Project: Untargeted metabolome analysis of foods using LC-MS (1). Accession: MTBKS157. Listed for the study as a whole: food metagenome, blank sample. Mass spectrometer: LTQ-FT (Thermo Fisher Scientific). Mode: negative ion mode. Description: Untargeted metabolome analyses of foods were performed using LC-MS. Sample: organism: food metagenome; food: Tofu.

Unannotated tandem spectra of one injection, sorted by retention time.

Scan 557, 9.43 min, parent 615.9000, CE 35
strong (>30%): 500.922 501.880
medium (5-30%): 273.017 387.008 388.022

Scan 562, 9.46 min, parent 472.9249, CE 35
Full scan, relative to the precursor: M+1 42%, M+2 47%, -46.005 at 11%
strong (>30%): 426.978

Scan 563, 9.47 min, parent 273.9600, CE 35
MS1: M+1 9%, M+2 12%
strong (>30%): 158.932
medium (5-30%): 114.881 159.926 228.911 230.018

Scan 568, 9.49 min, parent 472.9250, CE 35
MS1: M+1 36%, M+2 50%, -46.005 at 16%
strong (>30%): 426.989

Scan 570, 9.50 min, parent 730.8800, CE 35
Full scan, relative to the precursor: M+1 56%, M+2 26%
strong (>30%): 500.920 501.936 502.926 614.994 615.909 616.952
medium (5-30%): 272.961 386.969 388.037 388.998
weak (<5%): 274.032 275.019 655.843 656.966

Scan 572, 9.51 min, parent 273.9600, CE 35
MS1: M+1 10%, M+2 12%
strong (>30%): 158.920
medium (5-30%): 159.991 228.908 229.993
weak (<5%): 114.990

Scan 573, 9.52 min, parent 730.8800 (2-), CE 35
strong (>30%): 500.915 501.931 502.912 615.014 615.886 616.812
medium (5-30%): 273.017 386.984 387.982 389.049 655.918
weak (<5%): 273.975 275.030 656.965 958.660 1186.573

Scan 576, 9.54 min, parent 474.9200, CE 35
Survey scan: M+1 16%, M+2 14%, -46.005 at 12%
strong (>30%): 428.998
medium (5-30%): 427.949

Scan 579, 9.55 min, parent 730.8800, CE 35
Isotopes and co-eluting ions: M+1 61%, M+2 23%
strong (>30%): 500.906 501.927 502.885 614.793 615.831 616.799
medium (5-30%): 272.985 386.915 388.033 389.054
weak (<5%): 274.047 274.944 655.956 656.951 683.866

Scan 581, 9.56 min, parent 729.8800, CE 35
strong (>30%): 500.916 614.872 615.805
medium (5-30%): 272.999 386.940 388.041 501.981
weak (<5%): 655.001 655.916

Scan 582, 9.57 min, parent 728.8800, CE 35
strong (>30%): 500.870 614.922
medium (5-30%): 273.010 386.983 614.164 654.938
weak (<5%): 653.874

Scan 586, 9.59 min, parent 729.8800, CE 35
strong (>30%): 500.874 501.866 614.796 615.782
medium (5-30%): 272.959 386.977
weak (<5%): 274.099 387.969 654.841 655.895
